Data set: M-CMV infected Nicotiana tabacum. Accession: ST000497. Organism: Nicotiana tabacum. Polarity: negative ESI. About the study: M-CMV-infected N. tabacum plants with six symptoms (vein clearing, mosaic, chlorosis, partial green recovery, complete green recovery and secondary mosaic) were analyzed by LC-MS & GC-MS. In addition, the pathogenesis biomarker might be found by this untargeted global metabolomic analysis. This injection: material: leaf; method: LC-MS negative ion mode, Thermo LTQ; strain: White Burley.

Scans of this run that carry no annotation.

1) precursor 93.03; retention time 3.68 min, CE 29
[61.91, 1]
[75.02, 1]
[87.92, 1]
[92.82, 100]

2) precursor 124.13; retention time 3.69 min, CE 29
[58.79, 1]
[59.71, 3]
[61.79, 100]
[72.19, 1]
[79.55, 81]
[80.83, 3]
[90.83, 2]
[91.83, 3]
[92.85, 4]
[104.08, 7]
[104.84, 15]
[105.90, 2]
[107.08, 2]
[120.97, 1]
[123.88, 52]

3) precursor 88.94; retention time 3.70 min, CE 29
[87.76, 13]
[88.79, 100]

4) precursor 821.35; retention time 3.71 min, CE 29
[656.37, 2]
[657.37, 3]
[666.32, 4]
[698.38, 100]
[699.39, 19]
[771.51, 4]
[772.45, 2]
[789.43, 3]
[803.32, 30]
[804.37, 8]

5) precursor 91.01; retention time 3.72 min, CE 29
[74.95, 1]
[88.90, 1]
[90.78, 100]

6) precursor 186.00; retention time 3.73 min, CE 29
[71.71, 3]
[87.84, 3]
[88.92, 6]
[89.86, 6]
[90.92, 18]
[91.83, 25]
[92.82, 22]
[93.95, 5]
[103.77, 3]
[110.84, 6]
[111.77, 4]
[114.90, 3]
[115.87, 16]
[116.88, 10]
[120.72, 6]
[121.87, 11]
[122.96, 19]
[123.90, 29]
[125.01, 23]
[127.80, 3]
[133.95, 4]
[134.96, 7]
[135.86, 7]
[140.92, 19]
[141.82, 5]
[142.83, 3]
[145.91, 16]
[146.77, 45]
[147.88, 45]
[148.87, 11]
[154.89, 7]
[155.98, 4]
[165.08, 5]
[165.96, 41]
[166.83, 100]
[167.91, 46]

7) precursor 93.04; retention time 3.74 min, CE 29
[59.98, 1]
[61.90, 1]
[90.95, 1]
[92.73, 100]

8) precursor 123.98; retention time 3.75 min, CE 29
[59.88, 7]
[61.59, 100]
[79.11, 16]
[79.77, 86]
[81.09, 2]
[90.88, 11]
[91.68, 3]
[92.86, 7]
[94.92, 1]
[96.70, 3]
[103.75, 7]
[104.90, 24]
[105.90, 4]
[108.89, 1]
[123.77, 63]

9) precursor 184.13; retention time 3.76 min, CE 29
[68.83, 7]
[88.05, 3]
[88.83, 57]
[89.80, 17]
[90.94, 20]
[91.96, 13]
[92.97, 10]
[102.85, 9]
[103.78, 4]
[110.81, 8]
[112.50, 4]
[115.12, 11]
[115.95, 7]
[120.18, 19]
[120.93, 18]
[122.99, 7]
[123.78, 12]
[131.84, 10]
[132.87, 13]
[133.94, 8]
[138.96, 27]
[140.05, 58]
[140.93, 21]
[144.85, 4]
[146.00, 30]
[146.96, 21]
[147.70, 4]
[152.11, 7]
[152.81, 8]
[154.11, 6]
[154.95, 15]
[155.91, 5]
[164.95, 46]
[166.03, 100]
[166.92, 18]
[170.75, 10]

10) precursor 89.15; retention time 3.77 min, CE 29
[74.97, 100]

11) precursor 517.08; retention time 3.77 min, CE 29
[179.01, 2]
[190.87, 3]
[214.89, 9]
[308.16, 2]
[337.21, 35]
[351.02, 100]
[352.04, 11]
[353.11, 1]

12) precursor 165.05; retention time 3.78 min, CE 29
[59.74, 7]
[60.76, 12]
[71.99, 5]
[73.85, 29]
[74.69, 28]
[75.89, 10]
[83.72, 9]
[86.79, 11]
[87.86, 5]
[88.81, 6]
[90.96, 7]
[91.92, 8]
[92.87, 24]
[99.75, 9]
[100.76, 22]
[101.82, 23]
[102.82, 12]
[105.53, 5]
[114.64, 8]
[117.84, 8]
[118.78, 11]
[119.87, 11]
[120.85, 46]
[122.07, 12]
[131.81, 9]
[132.98, 56]
[133.95, 24]
[136.03, 35]
[136.86, 100]
[137.88, 6]
[146.31, 14]
[147.00, 39]
[147.90, 5]
[148.90, 67]
[149.93, 11]
[164.85, 43]

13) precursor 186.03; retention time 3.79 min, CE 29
[71.58, 3]
[72.68, 3]
[88.80, 5]
[89.90, 7]
[90.87, 21]
[91.80, 25]
[92.92, 19]
[103.91, 3]
[109.79, 4]
[110.90, 4]
[114.94, 4]
[115.98, 13]
[116.86, 10]
[121.90, 12]
[122.76, 14]
[123.87, 34]
[124.88, 20]
[127.80, 3]
[133.86, 3]
[134.90, 6]
[135.97, 6]
[140.98, 11]
[141.89, 3]
[145.20, 5]
[145.90, 10]
[147.04, 41]
[147.91, 35]
[148.92, 11]
[154.15, 4]
[155.00, 13]
[165.77, 34]
[166.88, 100]
[167.89, 49]
[168.70, 4]
[169.93, 3]
[185.97, 11]

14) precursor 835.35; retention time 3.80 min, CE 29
[712.36, 3]
[771.36, 19]
[772.42, 3]
[803.43, 100]
[804.37, 14]

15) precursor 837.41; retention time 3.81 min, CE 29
[712.41, 2]
[771.61, 14]
[772.55, 7]
[773.56, 2]
[803.42, 100]
[804.43, 42]
[805.38, 10]

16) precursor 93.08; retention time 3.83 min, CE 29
[60.02, 1]
[60.91, 1]
[72.93, 1]
[92.83, 100]

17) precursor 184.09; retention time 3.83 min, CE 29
[68.83, 8]
[87.80, 4]
[88.79, 60]
[89.81, 7]
[90.87, 19]
[91.85, 12]
[92.89, 11]
[98.41, 4]
[113.97, 5]
[114.98, 9]
[115.97, 10]
[119.64, 9]
[120.77, 19]
[121.88, 5]
[122.68, 12]
[123.76, 10]
[131.82, 7]
[132.95, 8]
[133.90, 8]
[139.09, 30]
[139.89, 10]
[141.00, 25]
[144.87, 8]
[145.81, 17]
[146.98, 32]
[147.90, 10]
[151.00, 5]
[153.00, 9]
[153.95, 16]
[154.96, 18]
[163.35, 5]
[164.72, 78]
[165.88, 100]
[166.94, 7]
[170.83, 13]
[183.94, 4]

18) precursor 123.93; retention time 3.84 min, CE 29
[59.19, 1]
[59.82, 4]
[61.76, 100]
[76.79, 1]
[79.16, 23]
[79.78, 48]
[90.68, 7]
[91.87, 6]
[92.90, 3]
[94.98, 1]
[104.04, 9]
[104.97, 14]
[105.86, 6]
[123.83, 54]

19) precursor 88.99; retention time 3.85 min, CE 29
[87.92, 15]
[88.80, 100]

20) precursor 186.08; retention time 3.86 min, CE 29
[71.77, 4]
[73.92, 3]
[89.06, 6]
[89.89, 7]
[90.91, 13]
[91.84, 30]
[92.80, 25]
[93.91, 5]
[103.85, 5]
[110.31, 3]
[115.69, 21]
[116.92, 11]
[121.86, 18]
[122.86, 12]
[123.82, 42]
[124.84, 29]
[127.97, 3]
[128.91, 4]
[134.83, 6]
[135.86, 4]
[140.28, 5]
[140.99, 19]
[141.94, 5]
[146.01, 15]
[146.91, 49]
[148.00, 38]
[148.96, 12]
[153.16, 4]
[153.96, 7]
[154.92, 6]
[156.13, 5]
[165.76, 37]
[166.93, 100]
[167.97, 48]
[169.00, 4]
[185.96, 7]

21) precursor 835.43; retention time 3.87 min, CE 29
[712.39, 5]
[727.42, 4]
[728.50, 2]
[759.49, 2]
[771.42, 31]
[772.39, 14]
[803.40, 100]
[804.41, 34]

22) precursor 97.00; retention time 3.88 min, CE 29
[52.76, 3]
[96.73, 100]

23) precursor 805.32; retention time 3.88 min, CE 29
[593.30, 2]
[606.43, 2]
[637.20, 1]
[638.38, 1]
[650.39, 5]
[651.35, 2]
[682.24, 6]
[683.34, 2]
[687.38, 2]
[729.38, 16]
[730.41, 5]
[745.51, 1]
[773.37, 100]
[774.43, 43]
[777.35, 1]

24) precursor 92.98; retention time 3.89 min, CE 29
[60.67, 1]
[92.99, 100]

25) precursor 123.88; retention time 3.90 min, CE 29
[59.81, 5]
[61.70, 100]
[79.55, 61]
[90.71, 3]
[91.90, 3]
[92.87, 3]
[104.01, 5]
[104.83, 14]
[123.87, 25]

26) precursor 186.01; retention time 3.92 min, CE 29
[88.83, 10]
[89.82, 7]
[90.87, 20]
[91.83, 19]
[92.79, 17]
[93.78, 3]
[104.95, 3]
[110.51, 7]
[111.64, 5]
[114.77, 4]
[115.83, 13]
[116.82, 9]
[120.99, 8]
[121.76, 13]
[122.84, 18]
[123.90, 37]
[124.92, 15]
[133.98, 3]
[134.91, 5]
[135.86, 6]
[139.77, 3]
[140.99, 16]
[141.85, 4]
[142.93, 3]
[146.04, 11]
[146.97, 34]
[147.89, 35]
[149.07, 14]
[153.69, 9]
[154.94, 7]
[156.05, 3]
[165.20, 8]
[165.89, 44]
[166.90, 100]
[167.96, 39]
[185.94, 4]

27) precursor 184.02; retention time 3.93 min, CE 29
[68.59, 10]
[88.60, 53]
[89.86, 13]
[90.83, 19]
[91.73, 11]
[92.92, 23]
[102.08, 5]
[109.60, 6]
[110.50, 11]
[114.78, 7]
[115.95, 11]
[119.83, 11]
[121.00, 18]
[121.91, 12]
[123.00, 14]
[123.96, 24]
[131.63, 7]
[132.83, 12]
[133.56, 7]
[136.06, 5]
[138.90, 32]
[139.90, 17]
[140.99, 25]
[145.06, 14]
[146.02, 40]
[147.05, 35]
[147.98, 11]
[151.97, 6]
[152.85, 15]
[154.00, 9]
[155.01, 13]
[164.03, 9]
[164.97, 81]
[165.95, 100]
[167.24, 9]
[170.97, 14]

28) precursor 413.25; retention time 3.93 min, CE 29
[138.78, 2]
[240.98, 100]
[242.03, 6]
[259.10, 1]
[413.05, 2]

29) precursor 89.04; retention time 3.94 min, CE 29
[70.91, 1]
[88.80, 100]

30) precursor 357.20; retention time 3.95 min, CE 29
[112.88, 1]
[166.72, 1]
[222.97, 1]
[237.05, 3]
[240.86, 100]
[242.03, 7]
[312.60, 2]
[357.25, 3]

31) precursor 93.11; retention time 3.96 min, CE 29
[72.91, 100]

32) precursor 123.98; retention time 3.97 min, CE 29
[59.56, 5]
[61.12, 5]
[61.80, 100]
[79.54, 92]
[80.77, 2]
[90.71, 6]
[91.72, 4]
[92.81, 4]
[96.90, 1]
[103.20, 2]
[103.94, 6]
[104.80, 22]
[106.01, 4]
[123.87, 59]

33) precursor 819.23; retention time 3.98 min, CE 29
[257.18, 4]
[301.19, 10]
[337.14, 4]
[517.24, 100]
[518.30, 7]
[696.22, 7]
[697.23, 6]
[743.27, 4]
[744.41, 1]
[747.41, 2]
[775.43, 13]
[776.57, 2]
[786.57, 1]
[787.31, 20]
[788.27, 3]
[801.38, 1]

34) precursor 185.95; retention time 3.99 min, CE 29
[88.80, 6]
[89.86, 7]
[90.80, 23]
[91.87, 32]
[92.91, 21]
[93.93, 5]
[102.83, 10]
[103.81, 5]
[110.76, 6]
[112.76, 4]
[115.15, 9]
[116.01, 18]
[116.91, 10]
[122.03, 27]
[122.76, 20]
[123.84, 52]
[124.93, 32]
[127.89, 4]
[134.85, 10]
[135.96, 4]
[140.90, 37]
[141.88, 8]
[145.88, 20]
[146.87, 48]
[147.83, 59]
[148.83, 13]
[152.90, 4]
[153.80, 9]
[154.94, 14]
[165.35, 19]
[166.10, 57]
[166.93, 100]
[167.90, 52]
[168.98, 5]
[170.91, 4]
[186.10, 10]

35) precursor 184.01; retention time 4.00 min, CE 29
[82.74, 3]
[87.62, 4]
[88.92, 34]
[90.04, 16]
[90.94, 11]
[91.99, 11]
[92.83, 8]
[101.87, 6]
[103.89, 3]
[111.00, 3]
[114.84, 10]
[115.81, 13]
[119.87, 8]
[120.76, 26]
[121.99, 5]
[122.89, 13]
[123.82, 13]
[131.89, 7]
[132.79, 13]
[133.75, 12]
[135.71, 3]
[138.83, 18]
[139.95, 15]
[140.92, 15]
[144.85, 9]
[145.95, 28]
[146.90, 29]
[147.97, 4]
[152.98, 4]
[154.12, 6]
[155.09, 18]
[156.07, 4]
[164.79, 55]
[165.99, 100]
[167.01, 8]
[170.83, 12]

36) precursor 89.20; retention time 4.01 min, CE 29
[88.79, 100]

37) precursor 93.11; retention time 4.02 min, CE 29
[91.89, 5]
[92.78, 100]

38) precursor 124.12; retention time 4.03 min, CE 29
[59.85, 5]
[61.76, 100]
[79.15, 13]
[79.82, 49]
[80.88, 1]
[90.74, 6]
[91.99, 8]
[92.91, 3]
[96.76, 3]
[103.80, 7]
[104.91, 17]
[106.84, 2]
[123.81, 46]

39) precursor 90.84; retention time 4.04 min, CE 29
[89.84, 17]
[90.68, 100]

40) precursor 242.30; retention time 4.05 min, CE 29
[181.11, 64]
[182.11, 8]
[225.12, 100]
[226.11, 14]
